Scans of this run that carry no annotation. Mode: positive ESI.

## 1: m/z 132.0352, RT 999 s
78.9996		13.7
79.9972		13.9
88.0048		100.0
89.0025		76.7
97.0100		16.3
98.0078		12.4
111.0206		15.8
112.0183		11.2
115.9643		13.8
116.9722		5.9
117.9598		7.6

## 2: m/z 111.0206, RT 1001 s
68.0500		4.2
69.0658		4.1
70.0657		25.4
78.9997		29.0
87.0047		4.8
88.0048		100.0
97.0100		8.9

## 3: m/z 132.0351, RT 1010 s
78.9996		12.7
79.9972		11.6
88.0048		100.0
89.0025		66.6
97.0101		13.9
98.0078		12.6
100.0145		6.5
111.0206		11.7
112.0183		9.3
115.9644		12.5
116.9722		8.1
117.9599		8.7

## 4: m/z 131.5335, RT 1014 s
78.9995		21.8
88.0048		100.0
97.0101		8.7
111.0208		12.5
115.9643		17.9
116.9722		4.5

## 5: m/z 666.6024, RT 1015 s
121.0139		6.8
137.0087		18.5
153.0035		41.7
155.0190		21.3
171.0140		100.0
194.0303		10.0
389.2923		4.7
391.3052		27.1
414.3216		4.4
643.5870		29.4

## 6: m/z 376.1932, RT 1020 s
237.0566		5.7
331.1353		4.9
333.1511		18.3
335.1666		100.0
376.1938		11.1

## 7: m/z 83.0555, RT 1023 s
56.0502		86.9
57.0535		100.0
67.0298		6.5

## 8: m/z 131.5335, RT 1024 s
78.9996		21.6
88.0048		100.0
97.0099		15.3
111.0206		9.1
115.9645		16.1
116.9723		5.0

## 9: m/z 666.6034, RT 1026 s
137.0084		10.9
153.0034		37.4
155.0190		24.1
171.0139		100.0
178.0349		4.3
194.0296		10.8
391.3057		31.0
414.3214		5.2
643.5879		25.0

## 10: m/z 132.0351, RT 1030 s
78.9996		14.3
79.9972		10.3
88.0048		100.0
89.0025		69.5
97.0099		12.2
98.0076		16.1
100.0143		9.3
111.0205		15.1
112.0184		19.0
115.9644		13.5
116.9721		7.5
117.9597		6.1

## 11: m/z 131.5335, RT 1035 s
78.9995		18.7
88.0048		100.0
96.0247		4.1
97.0101		9.3
115.9642		12.9
116.9723		6.2

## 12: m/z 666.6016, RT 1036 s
137.0084		16.3
153.0034		35.2
155.0191		22.5
171.0138		100.0
178.0351		4.9
194.0304		9.9
391.3053		25.2
643.5867		26.9

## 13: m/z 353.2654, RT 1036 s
52.2722		4.9
52.7436		5.1
77.7117		5.4
84.4380		5.9
94.4905		5.5
116.3469		5.1
215.8833		22.0
217.9930		5.0
228.3750		5.6
303.5406		18.9
353.2661		100.0

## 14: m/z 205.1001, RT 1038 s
54.9735		2.2
58.9244		2.1
58.9658		2.2
85.0765		3.7
113.9640		46.7
131.9745		11.2
139.9768		10.7
154.9901		9.2
162.9926		5.4
163.0976		2.9
164.0931		2.5
182.0232		4.4
205.1000		100.0

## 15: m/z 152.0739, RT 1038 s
69.9942		4.5
78.9995		21.9
88.0048		100.0
91.0091		4.9
97.0100		14.2
100.0143		10.9
111.0206		82.4
115.9643		12.9
133.9747		8.4
138.9800		9.2
152.0737		4.7

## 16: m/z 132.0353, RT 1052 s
78.9995		21.4
79.9973		10.6
88.0048		100.0
89.0025		56.0
97.0100		16.8
98.0078		7.6
100.0145		7.6
111.0206		15.5
112.0182		14.8
115.9642		12.5
116.9723		8.8
117.9597		7.0

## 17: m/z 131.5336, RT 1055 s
78.9996		27.9
88.0048		100.0
97.0100		10.1
111.0206		11.4
115.9644		15.5
116.9721		6.2

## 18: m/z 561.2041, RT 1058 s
213.0909		57.8
225.0914		7.2
243.1018		69.1
299.0368		9.9
313.0158		15.8
315.0309		13.4
317.0467		9.1
331.0265		10.8
343.0261		47.5
361.0367		100.0
384.0524		58.1
402.0630		13.8
408.8154		7.1
479.1514		67.5
497.1623		63.1
520.1780		86.5
538.1890		46.7
561.2072		25.2

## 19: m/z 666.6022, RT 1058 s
121.0138		5.6
137.0086		18.2
153.0035		45.2
155.0191		23.7
171.0139		100.0
194.0300		9.1
391.3058		28.2
414.3207		5.0
643.5873		25.4

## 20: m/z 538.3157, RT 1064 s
86.0970		5.0
217.0753		6.4
271.0964		68.9
356.1857		6.2
379.2275		3.1
402.1912		65.3
538.3167		100.0

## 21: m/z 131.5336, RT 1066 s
78.9996		24.9
88.0048		100.0
97.0099		11.6
111.0205		5.6
115.9646		15.8
116.9716		6.9

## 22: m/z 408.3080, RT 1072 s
81.0191		89.9
94.0268		26.8
95.0345		5.5
108.0424		6.0
122.0579		8.4
136.0734		9.4
150.0892		10.8
164.1045		14.6
178.1205		17.0
192.1361		8.3
206.1515		7.2
221.1749		40.1
236.1621		5.7
248.1618		10.1
250.1776		100.0
266.1721		28.1
406.2935		4.5

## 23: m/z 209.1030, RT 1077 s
72.0450		44.3
96.9956		6.3
117.9599		4.1
120.0478		22.8
138.0581		21.5
146.0632		4.8
163.0979		5.9
164.0737		7.3
173.0741		54.3
181.1003		6.2
191.0846		26.1
192.0686		100.0

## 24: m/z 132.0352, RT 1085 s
78.9996		17.2
79.9972		8.6
88.0048		100.0
89.0025		68.3
91.0089		4.2
97.0100		13.4
98.0077		6.5
111.0206		16.5
112.0183		15.7
115.9643		14.8
116.9720		7.1
117.9598		7.7

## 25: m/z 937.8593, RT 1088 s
180.9808		4.6
194.9961		11.8
196.9754		8.8
197.0117		21.2
198.9909		12.4
210.9907		12.5
213.0065		30.6
214.9858		39.3
229.0016		75.5
230.9809		8.0
232.9970		4.2
236.0232		3.5
247.0120		6.2
252.0177		5.5
435.2783		6.1
449.2931		3.5
937.8624		100.0

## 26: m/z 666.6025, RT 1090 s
121.0139		5.4
137.0085		21.5
153.0035		43.5
155.0191		20.6
171.0140		100.0
178.0349		4.7
194.0301		9.2
391.3057		38.7
414.3215		5.8
643.5873		38.2

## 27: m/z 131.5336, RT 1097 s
78.9996		24.3
88.0048		100.0
97.0100		10.1
111.0205		11.7
115.9642		12.7

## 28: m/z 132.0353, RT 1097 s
78.9996		10.0
79.9973		11.1
88.0048		100.0
89.0025		70.7
97.0100		20.2
98.0078		4.7
100.0145		7.0
111.0207		17.8
112.0182		15.8
115.9644		15.1
116.9723		5.8
117.9599		6.4

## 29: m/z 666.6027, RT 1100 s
121.0138		4.3
137.0085		19.3
153.0034		38.8
155.0191		22.8
171.0139		100.0
178.0351		4.4
194.0300		10.1
391.3057		33.7
414.3218		5.8
643.5875		35.3

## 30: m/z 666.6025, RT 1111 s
121.0139		5.6
137.0086		19.6
153.0036		41.2
155.0192		22.7
171.0140		100.0
194.0301		8.8
391.3061		29.1
414.3218		4.2
643.5878		30.2

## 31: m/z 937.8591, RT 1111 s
179.0008		10.0
180.9804		6.0
194.9960		16.0
196.9753		10.2
197.0118		26.3
198.9908		17.0
210.9909		19.1
213.0065		38.9
214.9858		41.5
229.0015		86.3
230.9808		4.7
232.9963		5.4
238.0021		4.1
247.0122		7.6
252.0178		6.2
435.2776		6.5
449.2933		4.1
937.8616		100.0

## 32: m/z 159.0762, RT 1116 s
66.0345		10.4
71.0610		100.0
72.0450		8.0
87.0558		5.5
88.0592		4.4
105.0451		5.2
113.0713		37.8
117.9598		5.5
118.0403		17.0
132.0559		14.1
136.0504		4.9

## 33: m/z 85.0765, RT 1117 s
58.0658		8.7
68.0502		10.5
71.9023		2.2
83.0209		2.0
85.0766		100.0

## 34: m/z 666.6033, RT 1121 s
121.0139		4.5
137.0085		19.8
153.0034		41.9
155.0191		22.9
171.0139		100.0
178.0348		4.3
194.0299		10.4
391.3057		30.5
643.5872		28.6

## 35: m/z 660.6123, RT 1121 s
76.0203		5.3
118.1351		5.2
121.0142		7.1
137.0083		32.2
153.0036		52.3
155.0193		24.9
171.0140		100.0
194.0301		7.6
216.0298		5.6
304.8168		5.7
387.7855		5.7
391.3061		38.6
493.0446		5.4
572.4863		6.4
625.5743		11.3
643.5873		90.0

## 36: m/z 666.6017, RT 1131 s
137.0084		11.6
153.0034		34.3
155.0190		21.3
171.0138		100.0
178.0350		4.3
194.0298		8.9
391.3054		30.8
414.3211		5.4
643.5870		29.9

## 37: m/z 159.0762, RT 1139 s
66.0345		12.8
71.0610		100.0
72.0449		6.1
88.0591		4.3
113.0712		35.0
118.0402		18.2
132.0557		14.5
136.0505		5.9

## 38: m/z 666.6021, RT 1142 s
137.0085		15.8
153.0035		41.0
155.0191		26.1
171.0140		100.0
178.0349		4.9
194.0301		10.0
391.3058		27.0
414.3214		4.2
643.5875		29.4

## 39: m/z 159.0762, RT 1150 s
66.0344		8.5
71.0610		100.0
72.0450		7.7
83.0609		5.1
87.0558		5.0
113.0713		38.9
118.0401		19.2
132.0558		14.5
136.0504		4.3

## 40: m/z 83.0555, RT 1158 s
56.0502		75.1
57.0535		100.0

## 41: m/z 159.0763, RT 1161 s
66.0344		10.4
71.0610		100.0
72.0450		7.0
113.0712		36.0
118.0402		19.0
132.0556		12.1

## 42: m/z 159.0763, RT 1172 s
66.0345		9.9
71.0610		100.0
72.0450		8.6
113.0712		33.2
118.0401		20.1
132.0557		15.9
136.0506		4.8

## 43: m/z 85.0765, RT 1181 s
56.9465		1.5
58.0658		12.3
68.0501		15.1
85.0766		100.0

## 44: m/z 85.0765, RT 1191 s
58.0658		13.4
65.0330		1.6
68.0502		11.8
85.0766		100.0

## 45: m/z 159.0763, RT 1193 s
66.0345		9.8
71.0610		100.0
72.0450		5.9
113.0713		38.7
118.0402		22.4
132.0558		10.9
136.0508		4.7

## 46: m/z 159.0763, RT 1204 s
66.0345		9.7
71.0610		100.0
72.0450		7.6
113.0713		35.0
118.0403		17.7
132.0558		11.5

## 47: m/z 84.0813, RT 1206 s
56.0502		71.2
57.0535		100.0

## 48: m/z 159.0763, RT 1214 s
66.0345		13.3
71.0610		100.0
72.0450		6.3
113.0712		30.4
118.0402		20.5
132.0557		12.1
136.0504		5.7

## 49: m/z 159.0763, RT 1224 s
66.0345		13.6
71.0610		100.0
72.0450		5.6
91.0296		4.4
113.0712		35.7
118.0402		24.8
132.0558		14.6
136.0505		5.3

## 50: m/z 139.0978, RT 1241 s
56.0502		8.6
57.0454		4.3
70.0657		6.6
81.0452		5.5
83.0608		7.0
96.0560		4.4
96.0813		7.1
97.0639		8.6
97.0765		24.0
98.0716		9.9
107.0607		8.9
111.0919		5.2
112.0872		12.5
113.9640		6.8
122.0715		32.1
122.0797		5.3
122.0966		7.7
139.0979		100.0

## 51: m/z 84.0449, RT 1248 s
56.0502		37.3
57.0535		51.9
84.0450		100.0

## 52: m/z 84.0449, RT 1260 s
56.0502		30.2
57.0535		42.8
84.0450		100.0

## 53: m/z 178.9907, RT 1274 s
95.0609		15.1
137.0822		100.0

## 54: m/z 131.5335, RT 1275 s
58.0341		6.3
59.0610		8.1
78.9995		27.8
88.0047		100.0
97.0100		9.4
98.9918		5.5
111.0206		6.2
112.9195		5.6
115.9641		8.5

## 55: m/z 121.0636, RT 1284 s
81.0453		99.4
94.0655		4.8
121.0637		100.0

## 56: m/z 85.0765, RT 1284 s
58.0658		12.6
64.9605		1.4
68.0501		14.7
85.0766		100.0

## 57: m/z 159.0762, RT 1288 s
66.0345		18.0
71.0610		100.0
72.0450		7.7
91.0296		6.1
105.0450		4.1
113.0713		32.9
118.0402		29.2
132.0557		19.5
136.0506		7.6

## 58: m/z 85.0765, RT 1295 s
56.0501		1.7
58.0658		13.8
68.0501		15.4
85.0766		100.0

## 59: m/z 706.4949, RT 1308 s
57.0705		5.1
327.0773		5.6
383.1404		20.6
439.2033		53.2
495.2655		100.0
551.3286		50.3
607.3911		50.7
663.4531		39.6

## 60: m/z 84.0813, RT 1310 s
56.0502		74.0
57.0535		100.0
84.0813		10.7

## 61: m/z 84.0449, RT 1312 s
56.0502		30.6
57.0536		39.9
84.0450		100.0

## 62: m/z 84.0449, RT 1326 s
56.0502		36.0
57.0535		46.3
84.0450		100.0

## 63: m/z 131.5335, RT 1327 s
78.9997		19.4
88.0048		100.0
97.0098		6.2
97.0517		4.3
105.0452		7.1
111.0205		11.3
115.9642		8.9

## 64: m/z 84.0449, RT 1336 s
56.0502		33.7
57.0535		48.5
84.0450		100.0

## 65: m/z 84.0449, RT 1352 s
56.0502		35.5
57.0535		51.6
84.0449		100.0

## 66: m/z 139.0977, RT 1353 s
56.0501		9.1
57.0453		5.2
70.0658		6.1
81.0452		6.5
83.0609		5.5
96.0812		6.3
97.0638		10.4
97.0765		26.2
98.0717		13.4
98.0797		6.8
107.0607		12.7
111.0919		5.6
112.0873		8.8
113.9640		8.1
122.0715		39.8
122.0796		5.1
122.0967		5.9
139.0979		100.0

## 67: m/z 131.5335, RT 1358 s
78.9996		14.8
88.0048		100.0
91.0090		5.2
97.0100		7.7
105.0449		5.8
111.0207		6.4
115.9643		9.6

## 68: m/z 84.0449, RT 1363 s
56.0502		31.0
57.0535		38.4
84.0450		100.0

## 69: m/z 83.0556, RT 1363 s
56.0502		70.7
57.0535		100.0

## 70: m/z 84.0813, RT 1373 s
56.0502		75.0
57.0535		100.0

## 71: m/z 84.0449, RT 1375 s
56.0502		31.9
57.0535		47.9
84.0450		100.0

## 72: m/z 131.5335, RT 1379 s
59.0509		6.2
62.0396		5.1
78.9996		32.3
88.0049		100.0
91.0293		6.5
97.0100		11.7
100.0141		8.0
109.8492		6.9
111.0205		7.7
115.9642		15.5

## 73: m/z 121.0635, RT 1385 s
81.0453		96.7
121.0637		100.0

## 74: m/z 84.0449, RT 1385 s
56.0502		32.3
57.0536		45.8
84.0450		100.0

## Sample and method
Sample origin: Gossypium
MS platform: Q Exactive
Preparation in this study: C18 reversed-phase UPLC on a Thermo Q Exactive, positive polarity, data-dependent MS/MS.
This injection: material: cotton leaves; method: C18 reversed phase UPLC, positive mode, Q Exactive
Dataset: Massive Cotton pos gutcontent faeces
MassIVE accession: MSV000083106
